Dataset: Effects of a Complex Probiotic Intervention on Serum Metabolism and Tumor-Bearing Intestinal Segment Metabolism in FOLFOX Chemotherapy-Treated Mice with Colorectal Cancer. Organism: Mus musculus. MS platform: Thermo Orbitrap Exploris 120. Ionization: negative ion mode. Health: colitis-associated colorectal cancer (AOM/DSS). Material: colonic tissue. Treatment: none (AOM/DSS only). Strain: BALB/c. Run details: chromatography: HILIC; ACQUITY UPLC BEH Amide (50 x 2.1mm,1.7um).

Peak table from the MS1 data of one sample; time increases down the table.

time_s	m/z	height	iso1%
123	234.975	9.7e4	-
123	239.987	9.5e4	-
123	468.975	8.8e4	-
123	425.982	7.9e4	-
123	428.035	7.8e4	-
123	182.988	7.8e4	-
124	410.266	4.5e5	-
124	157.025	2.0e5	-
124	113.035	1.1e5	-
124	98.020	1.1e5	-
124	111.947	3.1e5	-
124	98.020	1.2e5	-
125	151.061	5.2e5	-
125	189.040	4.3e5	-
125	286.176	1.9e5	-
125	201.057	1.7e5	-
125	237.007	7.6e4	-
126	302.054	7.4e5	-
126	296.072	5.0e5	-
126	119.946	3.5e5	-
126	470.274	2.8e5	-
126	284.061	1.8e5	-
126	489.282	1.6e5	-
126	505.255	1.5e5	-
126	503.267	9.0e4	-
126	429.261	9.0e4	-
127	492.256	2.5e5	-
127	265.118	2.1e5	-
127	508.230	2.0e5	-
127	135.920	9.2e4	-
127	433.845	7.8e4	-
127	160.061	7.5e4	-
127	593.208	6.8e4	-
128	453.284	1.4e5	-
128	148.970	1.0e5	-
129	247.042	4.5e5	-
129	225.926	3.9e5	-
129	184.047	1.8e5	-
129	244.896	1.6e5	-
129	183.001	1.4e5	-
129	231.943	1.0e5	-
129	162.939	8.1e5	-
129	206.974	4.8e5	-
129	188.971	2.2e5	-
129	172.994	1.5e5	-
129	205.961	1.1e5	-
129	128.959	8.4e4	-
129	189.984	8.0e4	-
129	129.975	7.8e4	-
130	202.987	6.0e5	-
130	187.009	5.4e5	12
130	222.951	4.7e5	-
130	142.975	2.4e5	-
130	121.944	1.2e5	-
130	316.035	9.8e4	-
130	235.039	7.3e4	-
131	127.001	7.2e5	-
131	201.124	3.5e5	-
131	231.134	2.2e5	-
131	165.076	8.6e4	-
131	214.007	7.7e4	-
131	208.971	7.5e4	-
132	103.039	6.5e5	-
132	129.030	3.7e5	-
132	328.039	2.3e5	-
132	86.024	2.2e5	-
132	306.057	2.2e5	-
132	306.070	1.9e5	-
132	322.044	1.0e5	-
132	305.055	9.0e4	-
132	235.108	8.5e4	-
132	344.013	8.2e4	-
132	251.103	4.7e5	-
132	302.098	1.3e5	-
132	305.073	9.0e4	-
132	336.080	7.3e4	-
134	229.007	2.4e5	-
135	144.030	5.2e5	-
135	126.019	4.2e5	-
135	230.996	1.7e5	-
135	98.020	1.1e5	-
135	101.980	1.9e5	-
135	98.021	1.1e5	-
136	98.029	1.3e5	-
136	116.972	9.7e4	-
136	264.073	7.8e4	-
136	281.903	7.6e4	-
137	180.027	1.6e5	-
138	249.090	2.1e5	-
138	159.965	1.6e5	-
139	240.046	1.2e5	-
139	256.012	1.1e5	-
139	484.932	1.1e5	-
140	256.058	3.7e5	-
140	251.103	2.1e5	-
140	119.034	2.0e5	-
140	231.134	1.9e5	-
140	220.082	1.7e5	-
140	568.266	1.6e5	-
140	258.055	1.5e5	-
140	227.139	7.0e4	-
140	215.028	3.2e5	-
140	212.053	1.4e5	-
140	174.067	1.2e5	-
140	272.062	1.1e5	-
140	280.103	9.9e4	-
140	288.039	8.8e4	-
140	228.027	8.0e4	-
140	231.002	7.6e4	-
141	619.287	8.3e5	30
141	278.087	2.0e5	-
141	314.064	1.3e5	-
141	242.051	1.0e5	-
141	522.282	9.6e4	-
141	265.929	8.8e4	-
142	285.093	7.5e5	8
142	143.991	6.4e5	-
142	222.097	3.7e5	-
142	495.271	1.7e5	-
142	236.078	1.3e5	-
142	98.021	1.0e5	-
142	258.074	9.2e4	-
143	205.000	9.0e4	-
143	188.082	7.2e4	-
143	251.014	4.4e5	-
143	225.054	1.5e5	-
143	181.009	1.1e5	-
143	278.928	1.0e5	-
143	266.988	9.9e4	-
144	229.032	2.9e5	-
144	267.992	1.4e5	-
144	253.092	1.2e5	-
144	150.015	1.0e5	-
144	140.010	9.5e4	-
144	176.980	8.5e4	-
145	524.298	4.6e5	27
145	171.997	1.4e5	-
145	363.905	7.0e4	-
146	286.002	3.0e5	21
146	368.005	1.7e5	23
146	465.983	1.6e5	23
146	463.008	1.5e5	23
146	468.957	9.9e4	-
146	497.932	7.6e4	-
146	563.960	7.4e4	-
146	203.999	6.8e5	-
146	236.991	3.2e5	-
146	99.006	3.0e5	-
146	381.006	3.0e5	18
146	301.979	2.4e5	-
146	365.030	2.3e5	24
146	383.980	2.2e5	17
146	399.955	1.7e5	-
146	481.957	1.5e5	-
146	478.982	1.3e5	-
146	192.958	1.0e5	-
146	443.991	8.5e4	-
146	346.010	7.9e4	-
146	523.018	7.2e4	-
146	541.968	7.2e4	-
146	447.033	7.1e4	-
147	441.016	1.2e5	-
148	597.303	2.7e5	-
148	201.124	2.2e5	-
148	306.082	6.0e5	27
148	246.074	5.1e5	-
148	322.060	3.5e5	-
148	249.048	3.0e5	-
148	262.048	2.8e5	-
148	404.061	2.4e5	-
148	388.085	2.3e5	-
148	309.057	1.7e5	-
148	407.034	1.4e5	-
148	486.063	1.4e5	-
148	391.059	1.3e5	-
148	489.038	1.1e5	-
148	470.088	7.9e4	-
148	325.034	7.8e4	-
148	502.039	7.6e4	-
148	505.013	7.0e4	-
149	345.079	7.6e5	-
149	571.287	7.3e5	-
149	364.086	6.2e5	-
149	583.323	5.5e5	-
149	367.061	4.3e5	-
149	380.060	3.9e5	-
149	383.034	2.7e5	-
149	462.063	1.9e5	-
149	147.045	1.8e5	-
149	446.090	1.4e5	-
149	465.037	1.2e5	-
149	424.095	1.2e5	-
149	146.045	1.1e5	-
149	440.072	9.4e4	-
149	468.012	8.0e4	-
149	420.036	7.3e4	-
150	245.038	7.9e4	-
150	302.096	7.6e4	-
150	162.055	7.0e4	-
150	204.030	9.8e5	12
150	187.108	6.3e5	9
150	160.061	6.0e5	-
150	217.119	4.7e5	11
150	199.037	1.6e5	-
150	267.025	1.5e5	-
150	195.044	1.4e5	-
150	206.045	1.3e5	-
150	284.061	1.2e5	-
150	138.987	8.4e4	-
150	267.232	7.1e4	-
150	259.012	6.9e4	-
151	272.098	8.4e5	17
151	103.039	7.1e5	-
151	212.090	7.0e5	-
151	234.998	6.9e5	-
151	253.946	5.6e5	-
151	328.980	5.1e5	-
151	288.075	4.6e5	25
151	234.986	4.5e5	-
151	344.954	3.7e5	-
151	167.020	3.5e5	-
151	228.063	2.8e5	-
151	250.972	2.5e5	-
151	221.092	2.4e5	-
151	354.101	2.3e5	24
151	336.061	2.2e5	-
151	237.961	2.2e5	-
151	317.001	2.2e5	-
151	224.067	2.1e5	-
151	250.963	2.0e5	-
151	436.086	2.0e5	-
151	174.977	2.0e5	-
151	429.931	2.0e5	-
151	310.984	1.8e5	-
151	289.103	1.8e5	-
151	349.099	1.6e5	-
151	392.987	1.6e5	-
151	112.040	1.5e5	-
151	226.082	1.5e5	-
151	292.129	1.5e5	-
151	332.975	1.3e5	-
151	305.055	1.3e5	-
151	275.117	1.3e5	-
151	395.960	1.2e5	-
151	215.064	1.2e5	-
151	316.988	1.2e5	-
151	313.958	1.2e5	-
151	215.108	1.1e5	-
151	275.072	1.1e5	-
151	319.975	1.0e5	-
151	443.114	9.7e4	-
151	316.933	9.5e4	-
151	270.057	9.4e4	-
151	356.170	8.9e4	-
151	373.050	8.2e4	-
151	430.086	8.1e4	-
151	429.060	8.1e4	-
151	85.029	8.0e4	-
151	321.050	7.8e4	-
151	158.048	7.6e4	-
151	408.961	7.3e4	-
151	291.094	6.9e4	-
151	306.058	6.9e4	-
151	357.075	6.9e4	-
151	377.009	6.8e4	-
152	203.045	7.3e5	11
152	273.065	2.3e5	-
152	370.076	2.2e5	-
152	266.041	1.8e5	-
152	386.052	9.0e4	-
152	161.009	7.6e4	-
152	468.054	7.3e4	-
152	197.042	6.9e4	-
152	452.078	9.9e4	-
153	322.076	3.0e5	-
153	300.105	2.8e5	-
153	303.080	2.8e5	-
153	129.030	2.4e5	-
153	284.081	1.9e5	29
154	262.954	1.5e5	-
154	361.988	1.3e5	-
154	456.992	7.7e4	-
154	278.114	2.8e5	-
154	285.093	2.3e5	-
154	158.988	1.6e5	-
155	256.235	7.3e5	-
155	196.001	2.1e5	-
155	102.027	1.6e5	-
155	179.066	9.9e4	-
156	253.216	7.0e5	20
156	172.957	1.6e5	-
156	307.099	1.5e5	-
156	427.170	1.4e5	-
156	344.134	1.1e5	-
156	235.075	1.1e5	-
156	269.248	1.0e5	-
156	145.098	1.0e5	-
156	157.994	9.4e4	-
156	238.994	9.0e4	-
156	154.062	8.8e4	-
156	357.060	8.2e4	-
156	193.001	7.6e4	-
157	225.108	7.7e5	-
157	262.092	7.2e5	12
157	155.020	7.1e5	-
157	280.235	6.1e5	-
157	144.030	4.6e5	-
157	179.055	4.5e5	-
157	278.087	3.2e5	-
157	134.047	3.2e5	-
157	227.139	2.4e5	-
157	330.166	2.3e5	-
157	208.118	2.2e5	-
157	119.034	2.2e5	-
157	189.066	2.0e5	-
157	281.013	1.5e5	-
157	327.191	1.4e5	-
157	260.077	1.4e5	-
157	198.089	1.3e5	-
157	154.947	1.3e5	-
157	159.029	1.2e5	-
157	304.124	1.1e5	-
157	253.114	9.8e4	-
157	301.216	7.4e4	-
157	293.207	6.3e5	11
157	296.181	1.7e5	-
157	130.093	7.7e4	-
157	421.271	7.2e4	-
158	282.251	8.7e5	-
158	138.042	6.6e5	-
158	348.126	3.8e5	-
158	468.169	2.5e5	-
158	103.003	2.4e5	-
158	264.034	2.1e5	-
158	96.020	2.1e5	-
158	467.185	2.0e5	-
158	183.028	1.9e5	-
158	263.050	1.6e5	-
158	347.142	1.6e5	-
158	346.036	6.7e4	-
159	267.009	3.8e5	-
159	116.035	2.1e5	-
159	364.086	2.0e5	28
159	340.020	1.7e5	-
159	282.983	1.7e5	-
159	266.025	1.6e5	-
159	339.036	1.0e5	-
159	509.144	7.9e4	-
159	323.059	7.7e4	-
159	445.131	7.0e4	-
159	281.998	7.0e4	-
159	176.056	6.8e4	-
159	422.022	7.8e4	-
159	164.021	7.6e4	-
160	154.036	8.5e5	-
160	142.020	3.2e5	-
160	223.019	2.1e5	-
160	187.108	1.5e5	-
160	272.061	1.4e5	-
160	324.042	1.2e5	-
160	142.050	8.2e4	-
160	487.079	7.2e4	-
161	299.072	1.3e5	-
161	173.104	1.2e5	-
161	262.954	1.1e5	-
161	317.953	6.9e4	-
161	229.007	6.8e4	-
161	130.050	2.1e5	-
161	314.979	1.9e5	-
161	219.047	1.5e5	-
161	156.052	9.1e4	-
162	222.951	3.4e5	-
162	181.071	1.9e5	-
162	399.955	1.4e5	-
163	203.999	7.7e5	-
163	226.996	1.1e5	-
163	180.006	7.7e4	-
163	305.022	7.3e4	-
163	290.054	6.1e5	19
163	236.004	4.8e5	-
163	230.046	3.9e5	-
163	306.032	3.4e5	-
163	233.021	3.2e5	-
163	372.057	2.6e5	-
163	234.975	2.6e5	-
163	388.033	2.2e5	-
163	220.995	1.8e5	-
163	293.029	1.3e5	-
163	470.035	1.3e5	-
163	246.020	1.1e5	-
163	375.032	9.9e4	-
163	448.043	8.8e4	-
163	284.061	8.8e4	-
163	391.008	8.0e4	-
163	309.006	8.0e4	-
163	454.060	7.9e4	-
163	278.928	7.2e4	-
163	530.044	7.1e4	-
164	242.051	4.9e5	-
164	258.145	3.6e5	-
